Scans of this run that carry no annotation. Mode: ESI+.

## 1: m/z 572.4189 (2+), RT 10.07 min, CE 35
89.059 999; 101.096 209; 103.075 294; 131.106 154; 133.085 322; 145.122 399; 147.101 217; 159.137 303; 191.127 163; 203.164 250

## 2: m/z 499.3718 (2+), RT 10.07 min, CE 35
89.059 999; 101.059 231; 101.096 170; 103.075 590; 115.111 176; 133.086 373; 145.122 182; 147.101 312; 159.138 648; 205.143 158

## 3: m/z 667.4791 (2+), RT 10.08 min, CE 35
89.059 999; 103.075 260; 131.106 192; 133.085 532; 145.122 496; 147.101 288; 159.137 305; 191.127 218; 203.163 281; 667.478 335

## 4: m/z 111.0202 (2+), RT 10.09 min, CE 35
42.034 433; 58.932 43; 75.935 165; 88.503 909; 93.946 44; 97.508 386; 100.011 901; 116.962 999; 134.972 519; 157.988 283

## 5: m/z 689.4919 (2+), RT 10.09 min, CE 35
101.059 276; 103.075 440; 133.085 999; 145.122 367; 147.101 360; 159.137 735; 191.127 304; 203.164 209; 205.143 186; 689.491 680

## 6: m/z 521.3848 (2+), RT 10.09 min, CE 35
86.096 52; 89.060 100; 103.075 52; 104.107 33; 115.112 31; 133.086 46; 159.138 42; 173.153 31; 184.073 999; 185.077 204

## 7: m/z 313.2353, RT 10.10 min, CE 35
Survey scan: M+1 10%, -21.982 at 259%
69.070 42; 81.070 44; 86.096 128; 91.054 44; 95.085 45; 104.106 87; 109.101 70; 184.073 72; 240.099 37; 313.234 999

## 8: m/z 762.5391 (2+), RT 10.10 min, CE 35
103.075 252; 133.085 671; 145.122 468; 147.101 240; 159.137 376; 177.112 229; 184.073 235; 191.127 215; 203.163 262; 762.537 999

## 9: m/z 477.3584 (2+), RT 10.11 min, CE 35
89.059 999; 101.059 246; 101.096 228; 103.075 748; 133.086 274; 145.122 210; 147.101 413; 159.138 812; 203.164 183; 205.143 210

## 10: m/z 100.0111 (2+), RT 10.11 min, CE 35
42.034 182; 43.018 465; 44.013 176; 44.049 174; 55.054 999; 58.065 171; 72.044 177; 72.080 508; 178.283 315; 178.293 353

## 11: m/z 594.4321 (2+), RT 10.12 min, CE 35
89.059 999; 101.059 260; 103.075 489; 133.085 731; 145.122 204; 147.101 401; 159.137 715; 173.153 241; 178.292 366; 191.127 244

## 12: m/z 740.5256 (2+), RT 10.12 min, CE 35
103.075 304; 131.106 266; 133.085 702; 145.122 638; 147.101 398; 159.137 295; 189.148 237; 191.127 277; 203.164 357; 740.524 999

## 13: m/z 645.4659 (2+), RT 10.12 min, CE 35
89.059 999; 103.075 277; 133.085 452; 145.122 373; 147.101 247; 159.137 338; 178.289 284; 189.148 190; 191.127 232; 203.164 264

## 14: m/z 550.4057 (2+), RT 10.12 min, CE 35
89.059 999; 101.059 151; 101.096 192; 103.075 318; 133.086 245; 145.122 399; 147.101 216; 159.138 341; 191.128 134; 203.164 244

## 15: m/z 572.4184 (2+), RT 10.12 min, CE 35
87.044 134; 89.059 999; 101.059 180; 103.075 463; 131.106 129; 133.085 418; 145.122 173; 147.101 290; 159.137 515; 191.127 180

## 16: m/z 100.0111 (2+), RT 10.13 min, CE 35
42.034 106; 43.018 577; 44.049 34; 55.054 169; 58.065 29; 59.060 404; 60.044 999; 72.080 67; 178.283 71; 178.293 79

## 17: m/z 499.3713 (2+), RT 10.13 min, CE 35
89.059 999; 101.059 250; 103.075 589; 115.111 263; 133.086 462; 147.101 323; 159.138 430; 173.153 380; 191.127 186; 205.143 177

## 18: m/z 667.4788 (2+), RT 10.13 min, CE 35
89.059 999; 101.059 193; 103.075 459; 133.085 639; 145.122 276; 147.101 324; 159.137 701; 178.292 312; 191.127 279; 667.478 378

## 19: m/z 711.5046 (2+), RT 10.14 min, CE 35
101.059 250; 103.075 456; 133.085 999; 147.101 393; 159.137 513; 173.153 272; 177.112 317; 178.285 240; 191.127 336; 711.503 838

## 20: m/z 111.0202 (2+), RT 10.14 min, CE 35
42.034 417; 58.932 54; 75.935 189; 88.503 948; 93.946 47; 97.508 401; 100.011 959; 116.962 999; 134.972 526; 157.988 284

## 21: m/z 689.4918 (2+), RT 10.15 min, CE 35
101.059 337; 103.075 459; 133.085 999; 145.122 288; 147.101 444; 159.137 557; 161.117 175; 177.112 251; 191.127 350; 689.489 785

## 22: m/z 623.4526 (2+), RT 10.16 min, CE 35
89.059 999; 103.075 268; 131.106 195; 133.085 384; 145.122 477; 147.101 262; 159.137 320; 178.289 427; 191.127 212; 203.164 294

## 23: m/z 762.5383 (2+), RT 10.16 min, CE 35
103.075 374; 133.085 672; 145.122 198; 147.101 293; 159.137 435; 177.111 233; 184.073 275; 191.127 194; 203.163 190; 762.535 999

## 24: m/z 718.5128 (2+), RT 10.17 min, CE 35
103.075 539; 131.106 349; 133.085 999; 145.122 810; 147.101 488; 159.137 600; 189.148 369; 191.127 371; 203.164 404; 718.510 993

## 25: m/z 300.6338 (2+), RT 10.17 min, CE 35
86.096 491; 104.107 645; 125.000 216; 140.984 106; 155.000 117; 178.291 291; 184.073 999; 240.100 332; 292.127 230; 294.110 169

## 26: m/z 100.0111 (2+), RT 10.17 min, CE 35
43.018 577; 44.013 195; 44.049 242; 55.054 999; 58.029 144; 58.065 182; 72.044 148; 72.080 420; 77.042 141; 178.287 709

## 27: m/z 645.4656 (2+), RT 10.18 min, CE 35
89.059 999; 101.059 248; 103.075 390; 133.085 669; 145.122 299; 147.101 348; 159.137 832; 178.287 480; 203.163 270; 645.463 378

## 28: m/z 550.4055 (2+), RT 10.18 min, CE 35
89.059 999; 101.059 244; 103.075 593; 133.086 420; 145.122 196; 147.101 411; 159.138 806; 191.128 214; 203.164 193; 205.143 201

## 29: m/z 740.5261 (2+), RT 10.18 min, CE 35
101.059 242; 103.075 449; 133.085 896; 145.122 347; 147.101 361; 159.137 698; 177.112 281; 191.127 256; 203.164 252; 740.525 999

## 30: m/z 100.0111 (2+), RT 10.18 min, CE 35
42.034 146; 43.018 652; 55.054 176; 58.029 30; 59.060 403; 60.044 999; 72.080 70; 77.041 32; 178.285 40; 178.293 30

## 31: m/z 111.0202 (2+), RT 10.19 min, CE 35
42.034 444; 58.932 47; 75.935 179; 88.503 956; 93.946 49; 97.508 384; 100.011 927; 116.962 999; 134.972 535; 157.988 300

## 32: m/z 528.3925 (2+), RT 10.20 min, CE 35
89.059 999; 101.059 203; 101.096 237; 103.075 569; 133.086 297; 145.122 297; 147.101 292; 159.138 611; 203.164 209; 205.143 173

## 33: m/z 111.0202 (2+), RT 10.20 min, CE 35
42.034 413; 75.935 189; 88.503 853; 93.946 47; 97.508 354; 100.011 871; 100.513 54; 116.962 999; 134.972 512; 157.988 277

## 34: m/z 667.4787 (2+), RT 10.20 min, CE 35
89.059 999; 103.075 437; 133.085 828; 147.101 366; 159.137 394; 173.153 256; 178.283 286; 178.293 443; 191.127 242; 667.478 510

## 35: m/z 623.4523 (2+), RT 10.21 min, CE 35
89.059 999; 101.059 219; 103.075 552; 133.085 701; 145.122 313; 147.101 430; 159.137 870; 178.288 216; 191.127 311; 203.164 367

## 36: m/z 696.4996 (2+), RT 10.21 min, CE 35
101.059 332; 103.075 471; 133.085 999; 145.122 809; 147.101 503; 159.137 762; 191.127 364; 203.164 509; 205.143 293; 696.498 699

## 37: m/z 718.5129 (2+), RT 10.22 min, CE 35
101.059 314; 103.075 593; 133.085 999; 145.122 351; 147.101 448; 159.137 818; 177.112 346; 191.127 295; 203.164 262; 718.510 996

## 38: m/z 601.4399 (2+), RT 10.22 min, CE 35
89.059 999; 101.059 225; 101.096 263; 103.075 451; 133.085 401; 145.122 469; 147.101 371; 159.137 631; 191.127 217; 203.164 396

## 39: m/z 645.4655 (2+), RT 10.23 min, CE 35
89.059 999; 101.059 290; 103.075 351; 133.085 761; 147.101 343; 159.137 446; 177.112 190; 178.288 650; 191.127 230; 645.465 260

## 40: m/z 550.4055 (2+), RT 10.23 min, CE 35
89.059 999; 101.059 274; 103.075 598; 115.111 287; 133.086 452; 147.101 266; 159.138 450; 173.153 320; 178.288 510; 205.143 198

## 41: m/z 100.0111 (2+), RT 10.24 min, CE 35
42.034 173; 43.018 418; 44.013 151; 44.049 203; 55.054 999; 56.049 146; 58.065 153; 72.081 611; 83.085 201; 178.292 188

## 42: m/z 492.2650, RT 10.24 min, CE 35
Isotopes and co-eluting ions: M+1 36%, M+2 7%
59.049 999; 89.060 603; 97.065 394; 101.060 510; 109.101 521; 123.080 622; 137.096 406; 190.097 365; 226.189 420; 492.264 417

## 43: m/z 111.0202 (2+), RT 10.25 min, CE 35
42.034 403; 58.932 44; 75.935 159; 88.503 985; 93.946 40; 97.508 369; 100.011 999; 116.962 936; 134.972 513; 157.988 266

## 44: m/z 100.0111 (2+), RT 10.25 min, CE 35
42.034 140; 43.018 686; 44.013 36; 55.054 230; 58.029 42; 59.060 505; 60.044 999; 72.080 77; 77.041 38; 178.290 36

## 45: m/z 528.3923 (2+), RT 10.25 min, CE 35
89.059 999; 101.059 266; 103.075 610; 115.111 250; 133.086 427; 147.101 413; 149.612 195; 159.137 546; 173.153 268; 205.143 196

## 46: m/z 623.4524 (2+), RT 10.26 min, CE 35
89.059 999; 103.075 657; 104.107 286; 133.085 702; 147.101 484; 159.137 824; 173.153 286; 178.292 692; 577.258 940; 623.451 331

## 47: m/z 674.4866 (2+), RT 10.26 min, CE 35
103.075 595; 133.085 999; 145.122 803; 147.101 629; 159.137 859; 178.285 651; 184.073 649; 191.127 521; 203.164 534; 674.482 631

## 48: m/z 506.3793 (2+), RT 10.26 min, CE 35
89.060 999; 101.060 311; 101.096 242; 103.075 750; 133.086 259; 145.122 265; 147.101 409; 159.138 908; 203.164 239; 205.143 231

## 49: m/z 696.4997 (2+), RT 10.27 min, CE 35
101.059 300; 103.075 547; 133.085 999; 145.122 275; 147.101 540; 159.138 932; 177.112 316; 191.127 321; 205.143 227; 696.496 750

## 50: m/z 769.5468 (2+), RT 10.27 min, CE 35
103.075 339; 133.085 719; 145.122 360; 147.101 385; 159.137 488; 177.111 248; 184.073 479; 191.127 273; 203.163 269; 769.544 999

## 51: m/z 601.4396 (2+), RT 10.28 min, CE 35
89.059 999; 101.059 238; 103.075 595; 133.085 571; 145.122 284; 147.101 475; 159.137 893; 191.127 338; 203.164 265; 205.143 314

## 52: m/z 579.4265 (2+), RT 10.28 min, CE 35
89.059 999; 103.075 563; 131.106 277; 133.085 441; 145.122 480; 147.101 377; 159.137 818; 191.127 282; 203.163 333; 205.143 284

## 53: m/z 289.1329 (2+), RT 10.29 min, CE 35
67.054 246; 81.070 300; 86.096 626; 95.085 225; 104.107 509; 125.000 404; 184.073 999; 240.099 840; 259.001 227; 338.165 199

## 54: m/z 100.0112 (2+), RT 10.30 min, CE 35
42.034 147; 43.018 398; 44.013 117; 44.049 165; 55.054 999; 58.029 136; 58.065 105; 72.044 97; 72.080 486; 77.041 145

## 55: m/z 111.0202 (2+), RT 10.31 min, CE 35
42.034 330; 58.932 41; 75.935 150; 88.503 999; 97.508 241; 100.011 481; 116.962 760; 134.972 185; 157.988 80; 178.286 33

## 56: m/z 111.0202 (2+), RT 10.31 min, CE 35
42.034 412; 58.932 52; 75.935 175; 88.503 886; 93.946 52; 97.508 317; 100.011 840; 116.962 999; 134.972 516; 157.988 298

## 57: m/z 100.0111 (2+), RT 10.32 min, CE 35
42.034 136; 43.018 581; 44.049 39; 55.054 177; 58.065 24; 59.060 450; 60.044 999; 72.044 24; 72.080 78; 178.289 99

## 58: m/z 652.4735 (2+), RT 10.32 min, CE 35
89.059 999; 101.059 190; 103.075 443; 133.085 496; 145.122 410; 147.101 368; 159.137 531; 178.289 386; 203.164 324; 652.471 321

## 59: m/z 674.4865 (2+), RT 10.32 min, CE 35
101.059 379; 103.075 691; 133.085 983; 147.101 454; 149.612 615; 149.622 461; 159.137 999; 184.073 550; 191.127 481; 674.484 623

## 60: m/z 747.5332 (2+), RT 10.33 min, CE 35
103.075 498; 133.085 979; 145.122 440; 147.101 544; 159.137 736; 178.290 512; 184.073 480; 191.127 343; 203.164 352; 747.532 999

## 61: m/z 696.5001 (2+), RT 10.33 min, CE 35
101.059 328; 103.075 464; 133.085 999; 147.101 518; 159.137 566; 173.153 264; 177.112 340; 178.286 439; 191.127 307; 696.498 584

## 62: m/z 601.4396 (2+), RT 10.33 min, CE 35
89.059 999; 101.059 328; 103.075 585; 115.111 238; 133.085 736; 147.101 398; 159.137 627; 173.153 406; 178.286 597; 191.127 334

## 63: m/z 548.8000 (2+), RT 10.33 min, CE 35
86.096 255; 89.060 131; 104.107 999; 184.073 856; 502.328 294; 520.339 554; 521.342 141; 548.799 220; 576.258 168; 577.257 341

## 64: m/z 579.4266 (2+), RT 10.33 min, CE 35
89.059 831; 101.059 285; 103.075 661; 133.085 487; 147.101 370; 159.137 999; 173.153 299; 178.289 497; 191.127 279; 205.143 288

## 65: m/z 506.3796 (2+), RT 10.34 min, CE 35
86.096 90; 89.059 204; 101.059 81; 103.075 162; 133.086 76; 159.138 95; 173.153 91; 186.008 100; 424.202 999; 425.202 157

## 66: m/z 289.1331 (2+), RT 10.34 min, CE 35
67.054 223; 81.070 309; 86.096 524; 104.107 460; 124.999 323; 178.285 355; 181.025 163; 184.073 952; 240.099 999; 338.165 217

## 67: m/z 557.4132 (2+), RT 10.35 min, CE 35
89.059 999; 101.059 274; 101.096 245; 103.075 653; 133.086 345; 145.122 290; 147.101 310; 159.138 819; 203.164 290; 205.143 225

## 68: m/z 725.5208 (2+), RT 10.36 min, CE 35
101.059 369; 103.075 512; 131.106 322; 133.085 999; 145.122 495; 147.101 471; 159.137 745; 191.127 416; 203.164 402; 725.518 888

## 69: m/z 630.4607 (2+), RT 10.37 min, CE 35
89.059 999; 101.059 259; 101.096 259; 103.075 520; 133.085 587; 145.122 560; 147.101 553; 159.137 742; 191.127 330; 203.164 497

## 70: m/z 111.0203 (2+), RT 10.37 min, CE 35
42.034 320; 58.932 40; 75.935 165; 88.503 999; 89.005 37; 97.508 244; 100.011 522; 116.962 909; 134.972 216; 157.988 86

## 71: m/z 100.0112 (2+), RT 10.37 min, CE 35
43.018 423; 44.049 227; 55.054 999; 58.028 188; 70.065 104; 72.080 542; 77.041 196; 83.085 147; 178.283 104; 178.292 292

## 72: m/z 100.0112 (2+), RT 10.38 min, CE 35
42.034 129; 43.018 585; 44.049 31; 55.054 182; 58.029 28; 59.060 491; 60.044 999; 72.080 86; 77.041 27; 178.289 134

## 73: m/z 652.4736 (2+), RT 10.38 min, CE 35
89.059 999; 101.059 245; 103.075 524; 133.085 693; 145.122 204; 147.101 308; 159.137 637; 173.153 208; 178.289 846; 652.471 325

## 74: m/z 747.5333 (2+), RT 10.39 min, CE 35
101.059 330; 103.075 444; 133.085 999; 147.101 389; 159.137 609; 178.285 371; 184.073 746; 191.127 314; 205.143 203; 747.532 864

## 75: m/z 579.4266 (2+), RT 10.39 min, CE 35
89.059 999; 103.075 692; 104.106 519; 115.111 383; 133.085 769; 147.101 443; 159.137 853; 173.153 616; 178.292 872; 579.425 425

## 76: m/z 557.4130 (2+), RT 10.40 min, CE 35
89.059 999; 101.059 255; 103.075 650; 115.111 237; 133.086 365; 147.101 349; 159.138 608; 173.153 284; 178.292 259; 205.143 202

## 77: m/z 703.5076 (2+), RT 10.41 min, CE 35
103.075 314; 133.085 446; 145.122 243; 147.101 250; 159.137 394; 178.287 334; 184.073 999; 191.127 201; 203.163 217; 703.504 265

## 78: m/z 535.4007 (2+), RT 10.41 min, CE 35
89.059 999; 101.060 258; 101.096 281; 103.075 699; 133.086 221; 145.122 345; 147.101 383; 159.138 833; 178.285 253; 203.164 209

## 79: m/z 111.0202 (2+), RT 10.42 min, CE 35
42.034 433; 58.932 58; 75.935 175; 88.503 918; 93.946 40; 97.508 390; 100.011 948; 116.962 999; 134.972 554; 157.988 296

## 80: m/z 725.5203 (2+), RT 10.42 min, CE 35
101.059 267; 103.075 458; 133.085 999; 145.122 192; 147.101 410; 159.137 591; 177.112 242; 178.286 391; 191.127 306; 725.519 747

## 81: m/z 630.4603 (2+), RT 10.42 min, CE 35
89.059 999; 101.059 287; 103.075 569; 133.085 634; 145.122 235; 147.101 487; 159.137 735; 161.117 171; 203.163 205; 630.456 172

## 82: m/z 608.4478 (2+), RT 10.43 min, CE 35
89.059 999; 101.059 272; 103.075 576; 131.106 257; 133.085 478; 145.122 371; 147.101 440; 159.137 917; 178.288 699; 203.164 334

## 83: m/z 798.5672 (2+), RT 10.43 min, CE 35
101.060 113; 103.075 217; 133.086 419; 145.122 95; 147.101 173; 159.138 245; 177.112 120; 184.073 999; 191.128 113; 798.565 886

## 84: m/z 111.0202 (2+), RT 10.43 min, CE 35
42.034 285; 58.932 41; 75.935 159; 88.503 999; 89.005 37; 97.508 205; 100.011 505; 116.962 880; 134.972 204; 157.988 87

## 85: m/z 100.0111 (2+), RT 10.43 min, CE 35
42.034 149; 43.018 628; 44.049 50; 55.054 288; 59.060 651; 60.044 999; 72.080 112; 149.602 69; 149.613 96; 149.623 81

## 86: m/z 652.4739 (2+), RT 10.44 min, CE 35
89.059 664; 101.059 150; 103.075 244; 133.085 568; 147.101 200; 159.137 239; 173.153 144; 178.288 999; 191.127 191; 652.471 174

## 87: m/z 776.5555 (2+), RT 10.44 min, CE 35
101.059 216; 103.075 259; 133.085 707; 145.122 267; 147.101 325; 159.137 391; 184.073 519; 191.127 220; 203.164 215; 776.560 999

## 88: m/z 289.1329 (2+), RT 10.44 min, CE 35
81.070 304; 86.096 587; 104.107 475; 124.999 454; 149.600 340; 149.610 505; 149.621 425; 184.073 962; 240.099 999; 259.001 319

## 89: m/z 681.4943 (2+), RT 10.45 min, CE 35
101.059 321; 103.075 480; 133.085 999; 145.122 500; 147.101 444; 159.137 636; 191.127 352; 203.164 403; 205.143 263; 681.494 428

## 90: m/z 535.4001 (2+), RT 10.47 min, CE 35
89.059 999; 101.059 360; 103.075 763; 115.111 285; 133.085 363; 147.101 438; 159.137 732; 173.153 498; 178.286 488; 205.143 264

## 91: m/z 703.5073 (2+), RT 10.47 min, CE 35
101.059 180; 103.075 298; 133.085 470; 147.101 239; 159.137 289; 177.112 172; 178.287 478; 184.073 999; 191.127 163; 703.504 225

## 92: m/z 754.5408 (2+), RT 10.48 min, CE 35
101.059 150; 103.075 214; 133.086 425; 145.122 194; 147.101 199; 159.138 235; 177.112 156; 178.288 244; 184.073 999; 754.538 810

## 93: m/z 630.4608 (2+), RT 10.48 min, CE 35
89.059 999; 103.075 499; 133.085 679; 147.101 449; 159.137 322; 173.153 335; 178.284 838; 178.294 532; 191.127 318; 630.458 350

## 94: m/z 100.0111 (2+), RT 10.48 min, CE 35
42.034 129; 43.018 475; 44.049 224; 55.054 999; 56.049 115; 57.057 93; 58.028 115; 58.065 131; 72.080 470; 83.085 107

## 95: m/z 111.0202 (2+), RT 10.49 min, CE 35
42.034 328; 58.932 43; 75.935 159; 88.503 999; 93.946 34; 97.508 243; 100.011 528; 116.962 801; 134.972 198; 157.988 94

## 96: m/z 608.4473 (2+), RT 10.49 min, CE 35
89.059 999; 103.075 565; 133.085 667; 147.101 447; 149.604 349; 149.614 534; 149.624 352; 159.137 666; 173.153 345; 608.446 305

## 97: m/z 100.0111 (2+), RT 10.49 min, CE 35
42.034 213; 43.018 679; 44.049 54; 55.054 293; 58.065 35; 59.060 690; 60.044 999; 72.080 149; 77.041 32; 83.085 48

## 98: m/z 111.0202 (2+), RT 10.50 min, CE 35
42.034 357; 58.932 51; 75.935 172; 88.503 999; 97.508 251; 100.011 521; 100.513 39; 116.962 828; 134.972 227; 157.988 90

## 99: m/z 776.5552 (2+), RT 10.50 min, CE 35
101.059 230; 103.075 334; 133.085 700; 147.101 332; 159.137 453; 177.112 190; 178.286 334; 184.073 625; 191.127 257; 776.555 999

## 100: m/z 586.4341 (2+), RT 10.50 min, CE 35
89.059 802; 101.059 252; 101.096 242; 103.075 581; 133.085 353; 145.122 396; 147.101 388; 159.137 999; 203.163 250; 205.143 380

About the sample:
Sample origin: Homo sapiens
Instrument: Thermo Orbitrap Fusion Lumos Tribrid
Treatment: CD19 CAR T cell therapy
Method: reversed-phase positive
Clinical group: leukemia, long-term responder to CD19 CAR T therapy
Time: day 28 after CAR T infusion
Material: bone marrow serum
Sample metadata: sample source: Bone marrow serum
Dataset: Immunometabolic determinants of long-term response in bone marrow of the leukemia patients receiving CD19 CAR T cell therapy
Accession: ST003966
